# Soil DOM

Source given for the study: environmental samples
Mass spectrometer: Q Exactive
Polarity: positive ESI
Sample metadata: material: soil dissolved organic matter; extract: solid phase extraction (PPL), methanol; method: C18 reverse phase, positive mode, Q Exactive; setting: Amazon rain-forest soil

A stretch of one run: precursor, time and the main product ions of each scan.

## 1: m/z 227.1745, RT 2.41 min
mz_values = { 227.1744,209.1639,96.0803,114.0908,113.1068,79.0541,115.0748 };
intensity_values = { 100,23,20,13,4,2,1 };

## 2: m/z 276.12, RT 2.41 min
mz_values = { 276.1214,191.0931,146.0957,131.0723,217.1089,232.1320,202.0851 };
intensity_values = { 100,87,68,42,5,4,4 };

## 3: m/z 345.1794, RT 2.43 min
mz_values = { 327.1685,345.1794,284.1623,327.1340,309.1578,160.0750 };
intensity_values = { 100,67,10,6,5,5 };

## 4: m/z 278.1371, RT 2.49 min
mz_values = { 278.1371,234.1478,107.0724,120.0802,192.1008 };
intensity_values = { 100,57,19,3,3 };

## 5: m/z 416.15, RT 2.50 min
mz_values = { 381.1174,363.1050,335.1109,399.1311,317.0995,353.1232,381.0782,398.1711,229.0848,319.1784,231.1012,386.2074,363.1424,201.0895 };
intensity_values = { 100,82,61,52,44,43,37,31,31,27,27,26,26,25 };

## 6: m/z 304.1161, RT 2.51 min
mz_values = { 304.1164,218.0803,174.0906,200.0695,242.1163,286.1422,146.0957,144.0799,122.0593,202.0848 };
intensity_values = { 100,36,36,5,2,2,2,2,2,2 };

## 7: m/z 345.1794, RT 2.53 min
mz_values = { 327.1686,345.1797,284.1627,160.0750,309.1570 };
intensity_values = { 100,60,11,6,4 };

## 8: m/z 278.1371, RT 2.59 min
mz_values = { 278.1370,234.1477,107.0724,120.0801,192.1009 };
intensity_values = { 100,64,22,3,3 };

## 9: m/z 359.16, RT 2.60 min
mz_values = { 359.1595,341.1478,341.1111,313.1521,323.1362,298.1425,327.0962,86.0962,324.1110,315.1326,313.1149,297.1574,295.1412,341.1816 };
intensity_values = { 100,45,8,7,5,5,4,4,3,3,3,3,3,3 };

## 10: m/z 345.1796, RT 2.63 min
mz_values = { 327.1688,345.1799,284.1628,160.0752,309.1582,327.1352,328.1523 };
intensity_values = { 100,75,12,7,7,5,4 };

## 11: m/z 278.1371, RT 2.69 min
mz_values = { 278.1373,234.1478,107.0724,120.0802,192.1010 };
intensity_values = { 100,57,19,3,3 };

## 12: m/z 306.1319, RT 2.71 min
mz_values = { 306.1320,202.0852,220.0961,176.1062,107.0725,174.0904,262.1422,246.1099 };
intensity_values = { 100,29,17,11,3,3,2,2 };

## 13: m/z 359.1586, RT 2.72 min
mz_values = { 359.1596,341.1482,298.1420,313.1526,341.1119,323.1377,341.1845,160.0754,295.1416,297.1219,313.1158,312.1220,315.1691 };
intensity_values = { 100,59,10,8,7,5,5,4,3,3,3,3,2 };

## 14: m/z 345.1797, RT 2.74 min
mz_values = { 327.1687,345.1798,284.1628,327.1341,160.0751,309.1577 };
intensity_values = { 100,69,12,8,7,5 };

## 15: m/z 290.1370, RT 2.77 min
mz_values = { 290.1375,107.0725,120.0803,246.1479,262.1426,121.0879,272.1290,255.1208,237.1110,202.0853,131.0722,146.0958,176.1064,255.0836 };
intensity_values = { 100,8,3,3,3,2,2,1,1,1,1,1,1,1 };

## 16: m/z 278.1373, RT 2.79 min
mz_values = { 278.1380,234.1477,107.0726,246.1475,260.1288,218.1529,246.0861,232.0963,260.1641,260.0909,120.0802,218.0804,108.0802,218.1172 };
intensity_values = { 100,18,10,6,6,3,2,2,2,2,2,2,2,2 };

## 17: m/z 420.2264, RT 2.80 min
mz_values = { 420.2253,402.2172,373.1894,391.1993,126.0908,385.1096,158.0960,345.1951,124.0754,125.0594,402.1662,339.1053,136.0750,367.0998 };
intensity_values = { 100,39,11,8,5,4,4,3,3,3,3,2,2,2 };

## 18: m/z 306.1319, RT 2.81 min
mz_values = { 306.1319,202.0853,220.0960,176.1062,174.0906,107.0725 };
intensity_values = { 100,30,18,11,3,2 };

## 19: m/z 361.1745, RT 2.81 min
mz_values = { 361.1754,343.1639,325.1528,270.1112,158.0592,175.0862,185.0702,314.1358,227.0815,270.1471,315.1690,123.0800,130.0645,343.1305 };
intensity_values = { 100,99,25,14,12,11,10,8,8,6,5,5,5,4 };

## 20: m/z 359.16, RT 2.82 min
mz_values = { 341.1483,359.1595,298.1418,313.1526,323.1375,341.1139,160.0751,341.1826 };
intensity_values = { 100,94,16,8,7,5,4,4 };

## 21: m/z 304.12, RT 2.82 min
mz_values = { 304.1165,174.0906,218.0803,200.0695,144.0805,269.0998 };
intensity_values = { 100,51,42,9,3,3 };

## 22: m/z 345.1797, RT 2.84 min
mz_values = { 327.1686,345.1798,284.1622,160.0750,89.0593,309.1575 };
intensity_values = { 100,60,13,7,6,6 };

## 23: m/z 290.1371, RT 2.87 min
mz_values = { 290.1374,120.0800,107.0725,122.0593,123.0674,272.0912,146.0955,121.0880,237.1116,272.1281,202.0852,205.1088,255.0844,262.1440 };
intensity_values = { 100,6,6,6,4,3,3,3,3,2,2,2,2,2 };

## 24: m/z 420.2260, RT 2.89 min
mz_values = { 420.2301,402.2164,391.1993,373.1904,385.1107,126.0909,124.0751,144.0802,345.1939,158.0957,402.1672,367.0996 };
intensity_values = { 100,42,10,9,4,4,3,3,3,2,2,2 };

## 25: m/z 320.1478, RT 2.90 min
mz_values = { 320.1482,302.1375,274.1428,256.1322,302.1046,285.0924,267.1212,190.0851,284.1262,246.1483,260.0895,276.1215,302.1733,288.1266 };
intensity_values = { 100,14,8,5,3,3,2,2,2,2,1,1,1,1 };

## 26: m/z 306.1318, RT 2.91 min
mz_values = { 306.1318,202.0852,220.0960,176.1062,174.0906,107.0725 };
intensity_values = { 100,32,19,12,3,1 };

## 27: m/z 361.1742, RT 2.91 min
mz_values = { 361.1752,343.1639,325.1528,270.1114,314.1370,185.0701,158.0595,315.1680,175.0862,227.0814,270.1472,343.1299,130.0646,123.0797 };
intensity_values = { 100,80,21,12,9,9,9,7,7,6,5,4,4,4 };

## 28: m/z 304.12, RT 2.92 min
mz_values = { 304.1164,174.0906,218.0803,200.0695,144.0799,146.0954,269.0998,242.1161 };
intensity_values = { 100,54,43,9,3,3,2,2 };

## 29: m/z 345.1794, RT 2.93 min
mz_values = { 327.1685,345.1795,284.1621,89.0593,133.0853,309.1577,160.0750,328.2028 };
intensity_values = { 100,57,11,8,5,5,4,4 };

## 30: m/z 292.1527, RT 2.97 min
mz_values = { 292.1527,248.1635,107.0724,120.0801,260.1266,274.1437,232.1317,121.0880,274.0713,274.1071,216.1373,232.0959,257.1003,206.1171 };
intensity_values = { 100,10,7,4,4,3,2,1,1,1,1,1,1,1 };

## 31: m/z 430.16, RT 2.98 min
mz_values = { 412.1263,368.1586,340.1643,395.1353,130.1585,271.1069,377.1214,295.1425,349.1264,323.1376,394.1395,395.0929,349.0925,331.1152 };
intensity_values = { 100,35,21,13,13,13,12,9,8,7,6,6,6,5 };

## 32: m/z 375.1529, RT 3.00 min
mz_values = { 375.1538,357.1428,339.1321,343.1642,328.1404,158.0595,329.1477,227.0811,311.1366,199.0859,357.1049,357.1791,284.0911,284.1270 };
intensity_values = { 100,47,20,9,8,7,7,6,6,5,5,5,4,4 };

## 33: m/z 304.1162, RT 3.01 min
mz_values = { 304.1165,174.0905,218.0802,200.0696,144.0799,146.0957,242.1158 };
intensity_values = { 100,53,45,9,3,3,2 };

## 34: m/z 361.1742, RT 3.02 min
mz_values = { 361.1754,343.1638,325.1529,315.1683,270.1111,314.1367,185.0704,158.0595,175.0858,270.1472,130.0645,227.0817,123.0799,146.0594 };
intensity_values = { 100,54,15,13,9,7,6,6,6,4,4,3,3,3 };

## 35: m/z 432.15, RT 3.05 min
mz_values = { 414.1421,432.1484,379.0982,397.1043,369.1168,388.1919,379.1417,120.0440,397.1481,351.1067,415.1192,109.0642,333.1319 };
intensity_values = { 100,56,9,9,7,7,7,7,6,6,5,4,4 };

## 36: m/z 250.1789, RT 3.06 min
mz_values = { 250.1789,91.0538,158.1169,232.0927,232.1322,178.0851,232.1682 };
intensity_values = { 100,44,19,3,2,2,2 };

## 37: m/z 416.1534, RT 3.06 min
mz_values = { 381.1138,372.1984,363.1029,335.1105,399.1250,363.1461,381.1534,317.1005,353.1220,321.0965,225.1093,247.0956,335.1465,293.0996 };
intensity_values = { 100,73,61,59,48,41,38,34,32,31,30,28,27,26 };

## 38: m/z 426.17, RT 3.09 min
mz_values = { 391.1417,426.1639,345.1320,373.1266,409.1104,391.0997,409.1585,274.1049,299.1260,327.1195,408.1291,283.1308,373.0886,285.1111 };
intensity_values = { 100,73,53,48,47,40,37,34,32,31,24,24,24,23 };

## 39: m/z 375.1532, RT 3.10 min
mz_values = { 375.1537,357.1429,339.1319,329.1465,158.0594,328.1117,311.1370,357.1794,199.0858,284.0899,357.1063,227.0808,137.0590,284.1268 };
intensity_values = { 100,50,20,12,10,8,6,6,5,5,5,5,4,4 };

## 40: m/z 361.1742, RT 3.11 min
mz_values = { 361.1750,343.1637,325.1530,270.1112,314.1363,175.0859,185.0699,158.0594,315.1682,270.1470,227.0806,130.0645,141.0904,109.0644 };
intensity_values = { 100,93,20,14,10,10,10,8,7,6,5,5,4,4 };

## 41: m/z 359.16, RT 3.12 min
mz_values = { 341.1480,359.1591,298.1418,313.1528,323.1366,327.1674 };
intensity_values = { 100,62,16,7,7,6 };

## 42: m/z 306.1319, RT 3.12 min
mz_values = { 306.1320,202.0853,220.0960,176.1062,174.0906 };
intensity_values = { 100,39,26,14,4 };

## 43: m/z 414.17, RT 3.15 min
mz_values = { 379.1376,379.1004,361.1269,333.1319,397.1029,333.0942,315.1208,351.1030,397.1560,287.1263,361.0884,273.1103,287.0900,255.1004 };
intensity_values = { 100,99,94,65,64,51,49,45,45,36,36,34,33,30 };

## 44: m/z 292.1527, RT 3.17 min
mz_values = { 292.1529,248.1631,107.0724,120.0801,260.1265,274.1447,121.0883,232.1324,274.1086,170.0916,108.0803,169.0845,216.1380 };
intensity_values = { 100,11,9,4,3,2,2,2,2,1,1,1,1 };

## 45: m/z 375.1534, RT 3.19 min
mz_values = { 357.1431,375.1533,339.1324,328.1163,329.1472,227.0812,158.0595,311.1379,284.0903,284.1267,295.1061,310.1066,293.1274,130.0645 };
intensity_values = { 100,88,44,20,16,15,13,13,11,10,8,7,7,6 };

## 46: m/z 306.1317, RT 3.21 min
mz_values = { 306.1320,202.0852,220.0960,176.1062,174.0904 };
intensity_values = { 100,36,24,14,4 };

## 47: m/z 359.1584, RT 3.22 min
mz_values = { 341.1481,359.1591,298.1418,327.1685,323.1378,313.1527,295.1420,341.1826,312.1212 };
intensity_values = { 100,56,18,8,7,6,4,4,4 };

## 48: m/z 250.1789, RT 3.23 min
mz_values = { 250.1789,91.0538,158.1168,232.0968,232.1691 };
intensity_values = { 100,45,21,2,2 };

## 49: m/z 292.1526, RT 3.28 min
mz_values = { 292.1527,248.1633,107.0725,120.0802,260.1266,274.1436,121.0879,274.1062,232.1331,206.1161,216.1373,108.0803,204.1015,232.0959 };
intensity_values = { 100,12,11,5,2,2,1,1,1,1,1,1,1,1 };

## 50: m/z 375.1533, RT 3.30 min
mz_values = { 375.1536,357.1424,339.1324,158.0592,328.1142,329.1481,165.0537,164.0697,310.1044,284.1268,227.0802,311.1359,357.1766,282.1111 };
intensity_values = { 100,80,28,17,16,14,14,10,10,9,8,7,6,5 };

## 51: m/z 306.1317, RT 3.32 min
mz_values = { 306.1317,202.0851,220.0959,176.1061,174.0905 };
intensity_values = { 100,37,23,14,3 };

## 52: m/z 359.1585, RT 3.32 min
mz_values = { 359.1592,341.1479,327.1681,298.1416,103.0385,323.1381,313.1517,341.1833,89.0595,341.1125,295.1415 };
intensity_values = { 100,91,22,16,8,8,8,6,5,5,4 };

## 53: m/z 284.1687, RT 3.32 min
mz_values = { 117.0541,267.1424,89.0593,133.0853,161.0802 };
intensity_values = { 100,22,17,15,5 };

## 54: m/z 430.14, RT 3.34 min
mz_values = { 412.1263,430.1397,395.1328,377.1196,349.1268,377.1635,331.1158,395.0922,359.1097,335.1103,413.1502,349.0892,367.1414,289.1049 };
intensity_values = { 100,39,23,15,12,9,8,7,7,7,7,7,7,6 };

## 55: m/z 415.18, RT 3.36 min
mz_values = { 371.1949,415.1848,339.1692,224.1059,217.0970,158.0591 };
intensity_values = { 100,43,10,9,6,5 };

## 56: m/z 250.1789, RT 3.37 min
mz_values = { 250.1790,91.0538,158.1170,214.0853 };
intensity_values = { 100,53,25,2 };

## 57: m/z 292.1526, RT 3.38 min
mz_values = { 292.1527,107.0724,248.1632,120.0802,260.1265,274.1438,121.0882,108.0801,206.1161,216.1374,232.1323,274.1046,274.1806,230.1162 };
intensity_values = { 100,11,10,5,3,2,2,1,1,1,1,1,1,1 };

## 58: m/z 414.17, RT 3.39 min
mz_values = { 379.1401,361.1267,379.0998,397.1527,333.1319,343.1165,351.1030,315.1210,397.1086,333.0947,361.0891,351.1451,319.1157,273.1106 };
intensity_values = { 100,70,54,53,45,35,33,33,29,28,26,26,24,24 };

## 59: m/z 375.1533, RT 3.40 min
mz_values = { 375.1532,357.1427,339.1321,165.0540,158.0595,164.0699,329.1474,328.1162,311.1365,310.1047,357.1791,357.1051,146.0595,194.0804 };
intensity_values = { 100,62,23,20,18,14,13,11,10,9,9,7,6,6 };

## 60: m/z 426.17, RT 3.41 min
mz_values = { 391.1412,373.1269,391.0995,345.1326,409.1095,409.1559,327.1209,363.1411,285.1110,331.1167,299.1265,257.1157,271.0953,243.1007 };
intensity_values = { 100,82,71,65,60,58,53,42,38,37,35,34,31,28 };

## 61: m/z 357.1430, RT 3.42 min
mz_values = { 357.1429,165.0539,158.0593,164.0698,310.1052,339.1329,130.0645,194.0800,325.1533,137.0593,339.0963,311.1396,339.1677,160.0750 };
intensity_values = { 100,77,66,43,15,15,13,12,8,7,7,7,6,5 };

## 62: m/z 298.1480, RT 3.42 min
mz_values = { 117.0540,103.0749,103.0385,87.0437,223.1166,161.0803 };
intensity_values = { 100,20,18,12,7,5 };

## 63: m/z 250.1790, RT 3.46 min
mz_values = { 250.1789,91.0538,158.1169 };
intensity_values = { 100,58,27 };

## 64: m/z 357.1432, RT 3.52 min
mz_values = { 165.0539,158.0594,357.1432,164.0699,310.1055,194.0801,130.0645,339.1326,146.0594,137.0592,282.1099,109.0642,182.0801,329.1483 };
intensity_values = { 100,87,63,57,20,17,11,10,8,7,6,6,5,5 };

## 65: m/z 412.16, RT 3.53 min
mz_values = { 377.1209,395.1297,377.1589,359.1478,359.1103,331.1152,349.1260,331.1526,313.1049,341.1370,313.1412,395.1700,257.1157,317.0999 };
intensity_values = { 100,71,61,55,45,40,36,33,29,27,23,23,22,21 };

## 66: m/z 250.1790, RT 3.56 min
mz_values = { 250.1789,91.0538,158.1169 };
intensity_values = { 100,60,28 };

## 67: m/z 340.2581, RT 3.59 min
mz_values = { 322.2472,340.2578,209.1638,114.0908,96.0803,227.1744,113.1068,226.1904 };
intensity_values = { 100,87,55,25,24,23,12,6 };

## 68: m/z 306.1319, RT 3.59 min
mz_values = { 306.1320,202.0852,220.0960,176.1062,174.0905,288.1215 };
intensity_values = { 100,64,23,11,6,4 };

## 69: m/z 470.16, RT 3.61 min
mz_values = { 435.1210,417.1527,389.1202,417.1131,453.1301,194.1017,435.1709,371.1075,371.1487,407.1325,399.1424,329.0997,361.1270,315.1200 };
intensity_values = { 100,56,56,51,50,41,38,36,34,33,30,28,27,26 };

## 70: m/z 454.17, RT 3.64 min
mz_values = { 419.1284,437.1422,373.1267,401.1132,401.1664,391.1400,419.1725,355.1541,327.1207,383.1474,309.1104,257.1156,436.1424,355.1153 };
intensity_values = { 100,76,58,56,54,46,40,36,33,28,28,26,26,26 };

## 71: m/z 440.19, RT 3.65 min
mz_values = { 440.1933,405.1600,405.1060,423.1176,387.1448,377.1171,359.1125,387.0987,341.1374,359.1465,299.1264,423.1683,369.1331,395.1218 };
intensity_values = { 100,77,69,67,49,43,37,35,35,31,30,30,29,24 };

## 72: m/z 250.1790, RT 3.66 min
mz_values = { 250.1788,91.0538,158.1168 };
intensity_values = { 100,58,28 };

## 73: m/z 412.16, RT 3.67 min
mz_values = { 377.1209,395.1290,377.1593,359.1492,331.1155,359.1087,349.1262,395.1704,313.1416,331.1527,243.1003,285.1110,313.1050,341.1373 };
intensity_values = { 100,81,64,58,43,41,37,30,29,29,29,28,28,25 };

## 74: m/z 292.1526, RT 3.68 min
mz_values = { 292.1528,248.1633,107.0724,120.0802,108.0803,206.1166 };
intensity_values = { 100,51,25,3,3,2 };

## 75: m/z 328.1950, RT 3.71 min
mz_values = { 117.0541,89.0594,311.1685,133.0853,161.0801,177.1113 };
intensity_values = { 100,27,15,15,7,5 };

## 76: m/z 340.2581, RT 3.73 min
mz_values = { 322.2471,340.2578,209.1638,114.0908,96.0803,227.1743,113.1067,226.1903 };
intensity_values = { 100,89,50,22,22,21,10,6 };

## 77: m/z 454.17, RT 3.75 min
mz_values = { 419.1295,437.1384,401.1131,401.1664,373.1247,391.1395,313.1048,419.1744,355.1165,355.1534,327.1199,436.1462,331.1160,373.1641 };
intensity_values = { 100,72,54,51,47,46,38,32,30,30,29,29,27,26 };

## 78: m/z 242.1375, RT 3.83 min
mz_values = { 210.1115,242.1371,107.0850,168.1011,122.0958,164.1062,138.0907,93.0694,150.0906,192.1008,135.0799,111.0800,182.1169,180.1009 };
intensity_values = { 100,100,81,68,42,38,31,27,26,20,12,8,8,8 };

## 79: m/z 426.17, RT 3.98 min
mz_values = { 391.1371,409.1476,345.1317,373.1256,363.1438,327.1210,373.1640,391.1852,285.1106,331.1161,391.0983,283.1307,355.1545,299.1261 };
intensity_values = { 100,62,59,57,46,42,30,27,26,23,22,22,21,21 };

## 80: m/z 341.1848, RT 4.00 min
mz_values = { 341.1845,323.1738,323.1397,324.1557,323.1019,160.0751,295.1430 };
intensity_values = { 100,28,2,2,1,1,1 };

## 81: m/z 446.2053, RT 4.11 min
mz_values = { 446.2055,428.1956,333.1584,400.2004,418.2111,182.0956,335.1739,136.0751,124.0751,317.1628,144.0801,305.1275,158.0957,194.0953 };
intensity_values = { 100,25,19,11,10,9,9,8,8,4,4,3,3,3 };

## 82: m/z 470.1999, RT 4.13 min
mz_values = { 417.1568,435.1240,435.1755,389.1163,453.1299,389.1647,371.1487,417.1116,375.1458,407.1254,283.1308,135.0799,241.1216,361.1263 };
intensity_values = { 100,96,86,69,68,55,52,43,43,43,40,36,36,36 };

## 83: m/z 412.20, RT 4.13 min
mz_values = { 377.1208,377.1590,359.1474,395.1253,412.2056,349.1263,331.1152,395.1780,331.1524,313.1416,359.1104,341.1363,313.1047,317.1369 };
intensity_values = { 100,94,77,67,59,57,53,49,46,40,35,32,30,25 };

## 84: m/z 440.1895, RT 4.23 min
mz_values = { 405.1547,387.1423,423.1727,359.1475,423.1230,405.1129,377.1614,341.1375,345.1323,313.1413,299.1258,377.1163,327.1206,257.1163 };
intensity_values = { 100,60,51,47,47,42,32,32,31,28,28,28,26,25 };

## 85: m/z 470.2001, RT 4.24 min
mz_values = { 417.1554,435.1749,435.1236,389.1633,389.1160,371.1492,407.1255,399.1383,453.1237,269.1156,301.1373,329.1363,159.0793,453.1882 };
intensity_values = { 100,94,90,53,52,51,44,42,39,37,37,36,36,36 };

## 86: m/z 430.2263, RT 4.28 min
mz_values = { 117.0540,103.0385,161.0801,103.0748,147.0644,430.2208,89.0593,395.1279 };
intensity_values = { 100,48,10,8,5,4,4,4 };

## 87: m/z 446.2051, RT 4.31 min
mz_values = { 446.2059,428.1955,333.1584,400.2009,136.0751,418.2108,335.1737,182.0956,124.0751,317.1632,144.0802,305.1275,158.0958,194.0956 };
intensity_values = { 100,25,22,10,9,9,9,9,8,4,4,4,3,3 };

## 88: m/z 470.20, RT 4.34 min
mz_values = { 417.1539,435.1736,435.1226,453.1365,389.1633,389.1150,329.1353,371.1472,283.1302,375.1470,347.1462,357.1299,399.1411,315.1213 };
intensity_values = { 100,99,86,78,66,62,60,53,47,44,43,41,40,39 };

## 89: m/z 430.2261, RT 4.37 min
mz_values = { 117.0541,103.0385,161.0804,103.0749,147.0644,87.0438,89.0593,395.1283 };
intensity_values = { 100,46,10,8,5,4,4,4 };

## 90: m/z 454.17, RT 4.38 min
mz_values = { 418.1760,419.1797,419.1312,436.1863,401.1631,373.1239,391.1350,437.1338,373.1675,355.1539,437.1833,401.1203,383.1479,313.1430 };
intensity_values = { 100,93,87,85,77,48,44,44,43,41,39,35,35,31 };

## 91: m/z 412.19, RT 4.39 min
mz_values = { 377.1585,377.1208,359.1474,395.1241,395.1766,331.1527,313.1415,331.1155,349.1269,359.1100,285.1467,349.1622,341.1369,317.1370 };
intensity_values = { 100,90,82,67,65,53,51,51,50,40,34,34,33,30 };
